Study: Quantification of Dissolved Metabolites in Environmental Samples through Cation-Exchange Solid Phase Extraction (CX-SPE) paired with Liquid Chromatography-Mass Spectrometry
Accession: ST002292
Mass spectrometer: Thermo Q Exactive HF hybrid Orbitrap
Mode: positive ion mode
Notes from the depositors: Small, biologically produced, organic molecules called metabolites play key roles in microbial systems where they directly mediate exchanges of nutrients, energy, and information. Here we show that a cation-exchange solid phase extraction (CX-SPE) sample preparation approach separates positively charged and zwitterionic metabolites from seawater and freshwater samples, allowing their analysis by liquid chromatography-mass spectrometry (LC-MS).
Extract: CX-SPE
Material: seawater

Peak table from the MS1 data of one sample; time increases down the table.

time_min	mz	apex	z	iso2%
11.66	142.098	5.7e4	-	-
11.66	150.103	5.5e4	-	-
11.66	144.113	5.4e4	-	-
11.66	137.082	5.4e4	-	-
11.66	124.100	5.4e4	-	-
11.66	169.109	5.1e4	-	-
11.66	139.098	4.3e4	-	-
11.66	189.124	3.7e4	-	-
11.66	167.093	3.7e4	-	-
11.66	152.118	3.6e4	-	-
11.66	158.092	3.5e4	-	-
11.66	181.109	3.3e4	-	-
11.66	183.124	3.1e4	-	-
11.66	88.087	2.7e4	-	-
11.66	154.134	2.6e4	-	-
11.66	177.114	2.6e4	-	-
11.66	178.108	2.3e4	-	-
11.66	182.129	2.3e4	-	-
11.66	205.082	2.2e4	-	-
11.66	230.150	2.0e4	-	-
11.66	93.074	1.9e4	-	-
11.66	168.077	1.9e4	-	-
11.66	207.124	1.9e4	-	-
11.67	172.097	2.4e4	-	-
11.74	99.092	1.3e5	-	-
11.74	141.074	1.2e5	-	-
11.74	114.103	1.2e5	-	-
11.74	103.087	1.1e5	-	-
11.74	140.082	1.1e5	-	-
11.74	127.087	9.2e4	-	-
11.74	154.097	8.0e4	-	-
11.74	169.108	6.2e4	-	-
11.74	128.118	5.6e4	-	-
11.74	155.093	4.9e4	-	-
11.74	170.129	3.4e4	-	-
11.74	123.067	3.3e4	-	-
11.74	199.991	3.3e4	-	-
11.74	179.093	3.0e4	-	-
11.74	158.129	2.3e4	-	-
11.74	381.110	2.3e4	-	-
